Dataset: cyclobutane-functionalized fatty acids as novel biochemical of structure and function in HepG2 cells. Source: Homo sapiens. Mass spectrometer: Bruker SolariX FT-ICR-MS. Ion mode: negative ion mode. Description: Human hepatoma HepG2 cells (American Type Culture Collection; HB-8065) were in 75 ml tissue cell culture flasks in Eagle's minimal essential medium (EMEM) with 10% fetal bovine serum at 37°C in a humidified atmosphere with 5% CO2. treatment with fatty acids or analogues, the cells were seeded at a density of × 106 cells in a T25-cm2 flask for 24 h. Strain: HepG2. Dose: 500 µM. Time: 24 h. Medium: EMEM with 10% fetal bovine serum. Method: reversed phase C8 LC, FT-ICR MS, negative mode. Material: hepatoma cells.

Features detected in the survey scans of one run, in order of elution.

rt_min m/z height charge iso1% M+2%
22.39 805.578 1.5e5 - - -
22.39 746.535 1.3e5 - - -
22.40 695.495 7.1e4 - - -
22.42 880.539 1.1e5 - - -
22.46 725.540 1.3e5 - - -
22.51 780.547 1.2e5 - - -
22.52 276.875 1.3e5 - - -
22.54 802.539 1.3e5 - - -
22.54 650.821 8.3e4 - - -
22.55 898.591 1.2e5 - - -
22.55 850.537 1.2e5 - - -
22.57 776.526 9.7e4 - - -
22.57 843.495 7.7e4 - - -
22.60 748.461 8.2e4 - - -
22.60 402.297 7.7e4 - - -
22.61 848.580 1.3e5 - - -
22.63 833.590 1.4e5 - - -
22.66 697.510 1.3e5 - - -
22.67 754.573 1.7e5 - - -
22.70 856.583 1.4e5 - - -
22.75 704.471 1.3e5 - - -
22.75 730.485 1.2e5 - - -
22.76 848.579 1.3e5 - - -
22.78 723.525 1.4e5 - - -
22.79 805.521 1.0e5 - - -
22.88 833.530 1.5e5 - - -
22.88 849.488 9.6e4 - - -
22.93 763.495 9.5e4 - - -
22.94 741.527 1.6e5 - - -
22.94 276.203 6.5e4 - - -
22.99 671.067 1.6e5 - - -
22.99 805.522 1.3e5 - - -
23.03 830.548 1.7e5 - - -
23.03 770.560 1.7e5 - - -
23.03 739.511 1.4e5 - - -
23.03 831.535 8.0e4 - - -
23.06 817.538 1.2e5 - - -
23.06 293.199 8.8e4 - - -
23.09 789.509 1.3e5 - - -
23.10 742.529 1.1e5 - - -
23.10 743.542 9.7e4 - - -
23.10 650.747 6.5e4 - - -
23.12 725.540 1.7e5 - - -
23.15 653.486 1.2e5 - - -
23.18 831.534 1.3e5 - - -
23.19 733.505 9.6e4 - - -
23.21 297.278 1.4e5 - - -
23.21 276.875 9.4e4 - - -
23.24 851.505 1.4e5 - - -
23.25 627.471 1.7e5 1 42 -
23.30 833.588 7.6e4 - - -
23.30 268.537 7.0e4 - - -
23.31 722.481 1.5e5 - - -
23.33 804.535 1.7e5 - - -
23.33 753.558 1.1e5 - - -
23.39 651.470 7.4e4 - - -
23.40 881.493 1.6e5 - - -
23.42 981.097 1.2e5 - - -
23.43 805.578 9.8e4 - - -
23.43 731.489 9.6e4 - - -
23.45 776.527 9.9e4 - - -
23.46 827.082 1.7e5 - - -
23.49 808.577 1.3e5 - - -
23.49 806.511 1.2e5 - - -
23.51 907.506 1.6e5 - - -
23.52 876.550 1.2e5 - - -
23.55 834.542 1.6e5 - - -
23.55 780.547 9.6e4 - - -
23.57 656.505 1.5e5 - - -
23.57 857.585 9.8e4 - - -
23.57 282.207 7.7e4 - - -
23.58 745.484 1.2e5 - - -
23.58 941.538 9.0e4 - - -
23.60 931.564 1.3e5 - - -
23.60 689.461 8.7e4 - - -
23.60 804.585 8.5e4 - - -
23.60 625.456 7.8e4 - - -
23.63 940.538 1.2e5 - - -
23.63 650.957 6.1e4 - - -
23.66 771.499 1.2e5 - - -
23.66 957.576 9.2e4 - - -
23.66 734.536 9.0e4 - - -
23.67 876.550 1.4e5 - - -
23.72 730.486 1.5e5 1 63 -
23.72 285.851 1.0e5 - - -
23.73 682.519 1.2e5 - - -
23.75 276.875 6.3e4 - - -
23.78 832.573 1.6e5 - - -
23.79 294.524 1.4e5 3 57 -
23.79 668.252 8.1e4 - - -
23.81 876.552 1.1e5 - - -
23.82 808.483 9.0e4 - - -
23.82 782.514 8.6e4 - - -
23.84 252.854 7.5e4 - - -
23.87 628.475 1.1e5 - - -
23.90 758.497 1.0e5 - - -
23.91 804.535 1.7e5 - - -
23.93 820.549 1.2e5 - - -
23.93 981.098 1.1e5 - - -
23.93 749.499 1.0e5 - - -
23.93 832.528 1.0e5 - - -
23.96 734.458 1.3e5 - - -
23.97 680.504 1.2e5 - - -
24.00 715.476 1.3e5 - - -
24.00 719.470 1.2e5 - - -
24.02 282.879 1.2e5 - - -
24.05 851.588 1.3e5 - - -
24.06 277.535 8.2e4 - - -
24.09 832.572 1.6e5 - - -
24.09 253.526 9.5e4 - - -
24.11 804.535 1.4e5 - - -
24.12 804.575 1.3e5 - - -
24.12 283.213 8.3e4 - - -
24.13 985.564 1.1e5 - - -
24.15 786.492 1.4e5 - - -
24.15 878.190 1.1e5 - - -
24.16 268.537 5.2e4 - - -
24.18 717.491 1.8e5 1 71 -
24.21 297.278 1.2e5 - - -
24.24 262.198 1.4e5 3 49 -
24.25 747.500 1.8e5 - - -
24.27 554.469 1.7e5 - - -
24.28 808.492 1.3e5 - - -
24.28 776.525 1.3e5 - - -
24.28 789.555 9.2e4 - - -
24.31 286.523 1.2e5 - - -
24.31 655.515 8.8e4 - - -
24.34 282.879 1.5e5 - - -
24.36 580.484 1.6e5 - - -
24.36 772.530 1.1e5 - - -
24.37 876.599 1.4e5 - - -
24.37 849.560 1.3e5 - - -
24.37 227.857 7.3e4 - - -
24.40 799.529 1.6e5 - - -
24.40 245.506 8.7e4 - - -
24.42 683.517 1.4e5 - - -
24.42 252.854 9.9e4 - - -
24.43 660.447 1.6e5 - - -
24.46 632.521 1.5e5 - - -
24.46 759.483 1.4e5 - - -
24.46 953.507 1.3e5 - - -
24.48 443.287 1.1e5 - - -
24.48 809.495 9.8e4 - - -
24.49 761.549 1.4e5 - - -
24.49 278.523 8.6e4 - - -
24.51 177.120 9.3e4 - - -
24.52 442.768 1.1e5 - - -
24.58 261.526 1.4e5 3 51 -
24.58 785.499 1.0e5 - - -
24.60 287.195 1.5e5 3 52 -
24.60 760.558 1.2e5 - - -
24.60 804.575 9.3e4 - - -
24.60 227.185 9.0e4 - - -
24.61 683.519 1.7e5 - - -
24.66 297.277 9.6e4 - - -
24.66 253.860 8.9e4 - - -
24.67 789.553 1.8e5 - - -
24.67 696.283 1.5e5 - - -
24.67 634.537 1.2e5 - - -
24.67 849.560 1.0e5 - - -
24.67 760.494 7.6e4 - - -
24.69 277.535 9.3e4 - - -
24.72 721.487 1.7e5 - - -
24.72 806.556 1.4e5 - - -
24.72 981.096 1.2e5 - - -
24.73 568.485 1.6e5 - - -
24.75 732.500 9.9e4 - - -
24.76 854.529 1.0e5 - - -
24.78 262.533 1.6e5 - - -
24.79 683.518 1.4e5 - - -
24.79 659.451 1.2e5 - - -
24.81 393.291 1.1e5 - - -
24.81 655.502 9.7e4 - - -
24.82 619.422 9.9e4 - - -
24.82 751.492 9.9e4 - - -
24.82 278.187 9.8e4 - - -
24.82 249.516 9.5e4 - - -
24.82 227.857 8.0e4 - - -
24.84 861.503 1.7e5 - - -
24.84 762.454 8.2e4 - - -
24.85 1551.005 1.4e5 - - -
24.87 750.489 1.8e5 - - -
24.87 732.501 7.9e4 - - -
24.87 381.262 6.9e4 - - -
24.88 837.514 1.0e5 - - -
24.90 788.532 1.6e5 - - -
24.90 812.559 1.5e5 - - -
24.90 791.512 1.2e5 - - -
24.91 394.270 7.6e4 - - -
24.93 297.277 6.9e4 - - -
24.96 828.083 9.2e4 - - -
24.97 685.490 1.8e5 - - -
24.97 655.503 1.3e5 - - -
24.97 854.558 8.7e4 - - -
24.99 686.493 1.3e5 - - -
24.99 951.205 1.2e5 - - -
24.99 977.732 1.0e5 - - -
24.99 746.561 8.9e4 - - -
25.00 711.504 1.5e5 1 52 -
25.00 876.598 9.3e4 - - -
25.02 1678.013 1.6e5 - - -
25.02 996.597 1.5e5 1 77 -
25.03 712.565 1.5e5 - - -
25.03 700.477 1.1e5 - - -
25.06 443.776 1.6e5 2 42 -
25.06 854.558 1.4e5 - - -
25.06 1691.076 1.3e5 - - -
25.06 671.451 1.0e5 - - -
25.06 275.531 9.9e4 - - -
25.06 669.058 8.9e4 - - -
25.08 177.523 1.2e5 - - -
25.09 599.489 1.6e5 - - -
25.09 194.176 1.1e5 - - -
25.09 268.202 6.2e4 - - -
25.11 955.523 1.7e5 1 77 -
25.11 826.517 1.4e5 - - -
25.11 608.515 1.1e5 - - -
25.15 976.722 1.1e5 - - -
25.15 650.735 8.3e4 - - -
25.17 735.561 1.3e5 - - -
25.20 838.528 1.0e5 - - -
25.20 952.620 9.8e4 - - -
25.21 814.575 1.7e5 1 59 -
25.21 806.556 1.6e5 - - -
25.21 1524.024 1.4e5 1 80 -
25.21 747.530 1.3e5 - - -
25.21 369.249 1.3e5 - - -
25.21 830.530 7.5e4 - - -
25.23 739.528 1.1e5 - - -
25.24 776.501 1.6e5 - - -
25.24 977.734 1.5e5 - - -
25.26 535.465 1.5e5 - - -
25.26 287.867 1.3e5 3 43 -
25.27 803.543 1.1e5 - - -
25.27 765.564 7.8e4 - - -
25.29 832.489 1.8e5 - - -
25.29 1467.023 1.6e5 - - -
25.29 585.463 1.1e5 - - -
25.29 764.428 9.4e4 - - -
25.29 147.709 9.4e4 - - -
25.30 858.563 1.0e5 - - -
25.32 382.257 1.6e5 2 52 -
25.32 152.912 1.3e5 - - -
25.32 806.474 1.2e5 - - -
25.32 1546.011 1.2e5 - - -
25.32 828.081 8.4e4 - - -
25.33 746.495 1.5e5 1 70 -
25.33 1525.965 1.3e5 1 120 -
25.33 826.559 1.2e5 - - -
25.33 562.483 1.2e5 - - -
25.33 854.558 8.3e4 - - -
25.35 764.442 1.4e5 - - -
25.35 253.514 8.2e4 - - -
25.35 153.113 6.2e4 - - -
25.36 587.493 1.0e5 - - -
25.36 766.484 8.8e4 - - -
25.38 585.519 1.3e5 - - -
25.38 862.537 1.2e5 - - -
25.38 833.492 1.1e5 - - -
25.39 662.463 1.8e5 - - -
25.39 1481.972 1.5e5 - - -
25.39 1073.785 1.1e5 - - -
25.41 760.477 1.2e5 - - -
25.41 1269.696 1.0e5 - - -
25.41 857.651 8.1e4 - - -
25.42 689.495 1.1e5 - - -
25.42 249.532 5.6e4 - - -
25.44 978.737 1.1e5 - - -
25.45 802.576 8.4e4 - - -
25.47 740.479 1.2e5 - - -
25.47 613.508 7.4e4 - - -
25.48 877.556 1.5e5 - - -
25.48 917.576 1.5e5 - - -
25.48 890.534 1.4e5 - - -
25.48 1606.007 1.4e5 - - -
25.48 786.528 1.3e5 - - -
25.50 747.530 1.8e5 1 52 -
25.50 889.518 1.4e5 - - -
25.53 357.261 1.7e5 2 43 -
25.53 782.476 1.4e5 - - -
25.54 1506.976 1.8e5 - - -
25.54 357.250 1.1e5 - - -
25.54 142.908 9.1e4 - - -
25.54 444.802 8.7e4 - - -
25.56 249.198 1.6e5 - - -
25.56 1496.996 1.1e5 - - -
25.56 258.526 1.0e5 - - -
25.57 727.494 1.5e5 - - -
25.57 715.520 1.3e5 - - -
25.57 714.452 1.3e5 - - -
25.57 1631.033 1.1e5 - - -
25.59 262.186 7.6e4 - - -
25.60 1050.641 1.7e5 - - -
25.60 838.526 1.6e5 - - -
25.60 788.515 1.5e5 - - -
25.63 740.542 1.8e5 - - -
25.63 1495.992 1.0e5 - - -
25.63 1417.009 1.0e5 - - -
25.65 370.269 1.6e5 2 51 -
25.65 977.735 1.2e5 - - -
25.66 1025.218 1.6e5 1 96 89
25.66 808.489 1.3e5 - - -
25.68 1522.009 1.5e5 1 74 -
25.68 1073.786 1.3e5 - - -
25.68 1068.761 1.1e5 - - -
25.68 741.545 1.0e5 - - -
25.69 740.462 1.3e5 - - -
25.69 1443.017 1.3e5 - - -
25.69 370.257 1.0e5 - - -
25.69 270.859 1.0e5 - - -
25.69 148.112 6.5e4 - - -
25.71 807.575 1.7e5 - - -
25.71 625.492 1.2e5 - - -
25.71 861.582 1.1e5 - - -
25.71 832.548 1.1e5 - - -
25.72 1067.754 1.7e5 - - -
25.72 887.540 1.4e5 - - -
25.74 854.557 1.6e5 - - -
25.74 262.870 5.9e4 - - -
25.77 903.570 1.3e5 - - -
25.77 342.611 6.7e4 - - -
25.78 395.278 9.6e4 - - -
25.78 249.532 7.7e4 - - -
25.78 275.531 7.3e4 - - -
25.80 858.502 1.4e5 - - -
25.80 857.652 1.1e5 - - -
25.80 700.485 1.0e5 - - -
25.81 818.569 1.4e5 - - -
25.81 907.695 8.1e4 - - -
25.83 1558.003 1.4e5 - - -
25.83 1031.810 1.1e5 - - -
25.83 800.561 9.4e4 - - -
25.83 1235.746 9.3e4 - - -
25.84 648.456 1.8e5 - - -
25.84 297.278 9.1e4 - - -
25.84 669.058 8.5e4 - - -
25.86 343.954 7.4e4 - - -
25.87 699.481 1.8e5 - - -
25.87 1059.842 1.2e5 - - -
25.87 353.299 1.1e5 - - -
25.87 787.548 1.0e5 - - -
25.89 774.510 1.7e5 - - -
25.89 1038.641 1.5e5 - - -
25.89 977.735 1.3e5 - - -
25.89 563.483 9.2e4 - - -
25.92 703.496 1.8e5 - - -
25.92 639.492 1.5e5 - - -
25.92 779.546 9.4e4 - - -
25.95 187.840 1.1e5 - - -
25.95 196.513 8.8e4 - - -
25.96 1183.996 1.6e5 - - -
25.96 802.575 1.5e5 - - -
25.96 1158.986 1.0e5 - - -
25.98 730.513 1.2e5 - - -
25.98 854.559 1.2e5 - - -
25.98 775.514 9.9e4 - - -
25.98 635.513 9.6e4 - - -
25.98 343.283 9.6e4 3 74 -
25.98 859.668 9.0e4 - - -
25.99 906.686 1.3e5 - - -
25.99 1362.002 1.2e5 - - -
25.99 609.498 1.1e5 - - -
25.99 868.627 9.5e4 - - -
26.01 1157.981 1.5e5 - - -
26.01 1751.219 1.5e5 1 135 -
26.01 740.541 1.3e5 - - -
26.01 353.299 1.3e5 - - -
26.01 1481.979 1.2e5 - - -
26.01 741.535 1.0e5 - - -
26.02 213.180 1.5e5 3 50 -
26.02 1055.848 1.3e5 - - -
26.02 1756.244 1.2e5 - - -
26.02 808.489 1.2e5 - - -
26.02 1074.780 9.9e4 - - -
26.02 528.424 9.6e4 - - -
26.02 887.541 8.6e4 - - -
26.04 1753.232 1.7e5 - - -
26.04 918.588 1.6e5 - - -
26.04 1057.721 1.4e5 - - -
26.04 591.525 1.2e5 - - -
26.04 1335.987 9.5e4 - - -
26.04 211.177 6.7e4 - - -
26.05 760.531 1.2e5 - - -
26.07 804.528 1.3e5 - - -
26.07 1470.038 1.2e5 - - -
26.07 741.483 1.2e5 - - -
26.07 353.634 1.0e5 3 62 -
26.07 688.477 9.5e4 - - -
26.08 988.663 1.7e5 1 65 -
26.08 1755.239 1.6e5 - - -
26.08 943.599 1.3e5 - - -
26.08 803.580 1.1e5 - - -
26.10 1072.765 1.4e5 - - -
26.10 980.658 1.2e5 - - -
26.11 609.545 1.4e5 - - -
26.11 527.922 1.3e5 - - -
26.11 343.955 6.3e4 - - -
26.13 1754.237 1.8e5 - - -
26.14 1056.833 1.8e5 - - -
26.14 565.510 1.5e5 - - -
